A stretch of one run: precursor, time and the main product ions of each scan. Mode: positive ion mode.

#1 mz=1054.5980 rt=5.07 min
136.072=36
183.144=13
197.123=12
199.176=20
211.140=15
227.169=29
231.166=19
258.103=26
292.124=44
324.220=11
390.229=19
405.204=15
421.165=42
441.297=43
442.299=12
518.288=22
534.245=19
615.855=11
619.336=12
647.326=68
648.330=22
730.941=18
843.447=14
939.017=12
939.522=16
956.529=15
996.058=12
1054.599=100

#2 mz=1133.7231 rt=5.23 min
86.095=45
116.068=100
136.072=33
143.115=25
187.139=14
229.149=35
1104.957=11
1105.205=12
1112.713=13
1112.964=13
1119.966=19
1120.214=27
1120.464=27
1120.715=21
1120.965=16
1124.466=13
1124.718=16
1124.966=18
1125.219=15
1125.466=11
1128.719=15
1128.969=39
1129.219=52
1129.469=52
1129.720=41
1129.970=29
1130.222=21
1133.722=98

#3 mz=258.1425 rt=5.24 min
91.052=2
103.053=2
107.047=14
112.073=5
115.052=4
117.067=13
118.071=3
131.045=9
145.061=25
146.066=2
151.096=9
152.103=8
155.056=25
156.060=2
173.055=100
174.058=9
182.092=3
184.109=3
258.142=11

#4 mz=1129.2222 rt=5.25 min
86.095=42
116.068=100
136.072=37
143.114=23
171.108=11
187.139=14
229.149=33
272.154=8
1084.451=8
1091.448=8
1100.456=8
1100.956=8
1104.706=7
1104.959=9
1105.210=8
1105.459=9
1112.710=9
1112.964=8
1119.965=15
1120.215=22
1120.465=23
1120.716=16
1120.966=10
1124.467=12
1124.718=16
1124.971=14
1125.216=12
1129.221=48

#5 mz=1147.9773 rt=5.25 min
86.095=51
116.068=100
117.072=10
136.072=36
143.114=48
171.108=16
187.138=17
211.174=11
215.133=11
229.149=46
272.152=11
360.178=9
1114.698=7
1115.458=7
1119.215=7
1134.474=9
1134.714=7
1134.967=10
1135.224=10
1135.469=8
1138.976=11
1143.230=11
1143.467=17
1143.730=18
1143.972=17
1144.221=13
1144.479=9
1147.976=35

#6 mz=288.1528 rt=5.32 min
95.085=2
112.073=3
115.052=11
132.053=3
137.056=38
138.059=3
143.046=16
144.051=3
147.076=4
151.100=2
152.104=4
160.048=11
161.056=8
171.040=18
172.043=2
175.071=10
188.042=8
189.050=2
203.066=100
204.069=10
288.152=10

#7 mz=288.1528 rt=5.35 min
95.085=6
97.101=3
107.084=3
112.070=5
115.051=9
133.100=4
135.117=4
137.057=33
143.044=12
144.048=5
147.077=4
152.102=4
160.047=16
161.053=7
171.040=22
172.041=3
175.071=16
188.047=8
201.051=6
203.066=100
204.069=10

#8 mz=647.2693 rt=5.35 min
226.113=3
227.097=4
263.076=4
281.086=5
291.070=6
300.146=2
309.081=35
310.086=6
376.158=100
377.161=28
378.163=3
404.155=20
405.153=5
514.200=2
532.202=6
533.211=3

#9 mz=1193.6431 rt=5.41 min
116.068=9
226.113=24
227.098=22
244.124=18
340.154=24
342.173=21
409.238=11
453.238=14
455.256=30
456.260=9
472.280=11
555.321=10
583.313=88
584.312=27
620.333=18
638.337=32
698.373=100
699.376=36
700.381=11
924.490=21
924.987=22
925.492=12
933.520=12
984.537=15
985.537=10
1032.591=47
1033.589=20
1034.590=9

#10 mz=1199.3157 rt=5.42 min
116.070=19
136.072=16
213.153=12
226.113=32
227.098=27
244.124=22
296.188=13
340.154=37
342.174=20
365.211=20
376.214=20
453.239=21
455.256=46
472.287=14
583.313=88
584.315=37
638.340=32
639.340=15
698.375=100
699.376=52
700.375=15
924.491=26
924.987=22
925.487=15
984.535=22
1032.587=47
1033.594=32
1034.600=13

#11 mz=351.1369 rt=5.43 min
91.054=6
119.046=11
123.042=4
137.057=100
138.060=7
141.053=3
155.067=15
183.062=3
197.076=6

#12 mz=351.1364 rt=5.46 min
91.049=4
107.047=3
109.096=6
119.046=7
123.040=3
137.057=100
138.061=8
155.067=18
173.111=6
179.029=10
183.063=4
197.079=6
349.189=4

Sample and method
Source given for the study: food metagenome
Mass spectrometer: maXis
Preparation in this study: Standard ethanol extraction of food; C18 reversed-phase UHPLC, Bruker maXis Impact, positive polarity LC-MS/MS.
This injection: extract: ethanol; method: C18 RP-UHPLC, maXis Impact, positive LC-MS/MS; material: Peanut_butter
Data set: GFOP - Food - Plate13 complex
